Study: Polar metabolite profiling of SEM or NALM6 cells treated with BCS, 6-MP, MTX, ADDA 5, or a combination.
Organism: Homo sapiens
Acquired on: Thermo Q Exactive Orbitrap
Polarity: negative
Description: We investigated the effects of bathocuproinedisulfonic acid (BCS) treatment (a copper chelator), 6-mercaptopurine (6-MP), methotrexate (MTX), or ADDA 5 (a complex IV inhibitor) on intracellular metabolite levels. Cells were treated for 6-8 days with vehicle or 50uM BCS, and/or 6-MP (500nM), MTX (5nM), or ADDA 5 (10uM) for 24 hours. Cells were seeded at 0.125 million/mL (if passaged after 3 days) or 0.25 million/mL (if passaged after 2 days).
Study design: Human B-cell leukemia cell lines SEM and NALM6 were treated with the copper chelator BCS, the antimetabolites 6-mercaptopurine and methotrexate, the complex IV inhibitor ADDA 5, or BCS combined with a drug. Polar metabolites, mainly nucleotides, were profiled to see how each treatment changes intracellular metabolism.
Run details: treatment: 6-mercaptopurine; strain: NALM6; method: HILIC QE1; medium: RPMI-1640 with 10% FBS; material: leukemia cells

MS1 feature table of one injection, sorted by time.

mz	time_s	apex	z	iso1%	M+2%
164.059	364	5.0e5	-	-	-
115.040	364	4.6e5	-	-	-
161.009	366	2.3e6	-	-	-
188.025	366	1.5e6	-	-	-
116.035	366	7.1e5	-	-	-
381.971	366	6.8e5	-	-	-
336.066	366	6.4e5	-	-	-
187.025	366	6.2e5	-	-	-
181.026	366	5.8e5	-	-	-
274.026	366	5.6e5	-	-	-
245.039	366	4.9e5	-	-	-
236.005	366	3.7e5	-	-	-
113.996	368	5.0e5	-	-	-
228.013	369	6.3e6	1	14	-
99.009	369	5.6e6	1	5	-
163.025	369	4.8e6	-	-	-
293.052	369	4.8e6	-	-	-
333.019	369	4.1e6	1	13	-
85.030	369	4.1e6	-	-	-
518.964	369	4.0e6	-	-	-
255.063	369	3.9e6	1	10	-
175.025	369	3.8e6	-	-	-
485.079	369	3.6e6	1	16	-
452.041	369	2.9e6	1	20	-
119.035	369	2.7e6	-	-	-
151.051	369	2.3e6	-	-	-
272.003	369	2.3e6	-	-	-
247.046	369	2.3e6	-	-	-
275.022	369	2.2e6	-	-	-
117.019	369	2.2e6	-	-	-
71.014	369	1.9e6	-	-	-
137.036	369	1.7e6	-	-	-
300.019	369	1.6e6	-	-	-
413.067	369	1.6e6	-	-	-
241.021	369	1.6e6	-	-	-
121.041	369	1.5e6	-	-	-
342.095	369	1.5e6	-	-	-
265.057	369	1.5e6	-	-	-
291.009	369	1.5e6	-	-	-
183.078	369	1.5e6	-	-	-
273.073	369	1.5e6	-	-	-
135.057	369	1.5e6	-	-	-
586.993	369	1.4e6	1	25	-
297.047	369	1.4e6	-	-	-
350.993	369	1.4e6	-	-	-
155.046	369	1.4e6	-	-	-
201.052	369	1.3e6	-	-	-
213.041	369	1.3e6	-	-	-
229.987	369	1.3e6	-	-	-
377.034	369	1.2e6	-	-	-
181.062	369	1.2e6	-	-	-
307.004	369	1.2e6	-	-	-
154.981	369	1.2e6	-	-	-
436.046	369	1.2e6	1	22	-
201.088	369	1.2e6	-	-	-
385.090	369	1.1e6	-	-	-
248.078	369	1.1e6	-	-	-
301.068	369	1.0e6	-	-	-
251.066	369	1.0e6	-	-	-
105.023	369	9.9e5	-	-	-
169.062	369	9.8e5	-	-	-
291.975	369	9.2e5	-	-	-
140.035	369	9.0e5	-	-	-
303.084	369	8.9e5	-	-	-
105.016	369	8.9e5	-	-	-
133.014	369	8.5e5	-	-	-
183.030	369	8.5e5	-	-	-
389.074	369	8.0e5	-	-	-
216.052	369	7.4e5	-	-	-
143.035	369	7.1e5	-	-	-
336.021	369	7.0e5	-	-	-
263.041	369	7.0e5	-	-	-
139.051	369	6.9e5	-	-	-
313.105	369	6.9e5	-	-	-
256.047	369	6.9e5	-	-	-
229.959	369	6.8e5	-	-	-
300.073	369	6.7e5	-	-	-
193.036	369	6.6e5	-	-	-
279.036	369	6.5e5	-	-	-
244.008	369	6.5e5	-	-	-
593.960	369	6.4e5	1	37	-
291.084	369	6.3e5	-	-	-
333.047	369	6.1e5	-	-	-
290.033	369	5.7e5	-	-	-
188.020	369	5.3e5	-	-	-
277.000	369	5.2e5	-	-	-
319.079	369	5.2e5	-	-	-
244.047	369	5.2e5	-	-	-
156.030	369	5.0e5	-	-	-
290.967	369	4.7e5	-	-	-
187.098	369	4.6e5	-	-	-
311.089	369	4.3e5	-	-	-
184.025	369	4.2e5	-	-	-
194.046	369	4.2e5	-	-	-
432.098	369	4.1e5	-	-	-
289.057	369	4.1e5	-	-	-
387.105	369	4.0e5	-	-	-
457.057	369	4.0e5	-	-	-
329.100	369	4.0e5	-	-	-
195.041	369	4.0e5	-	-	-
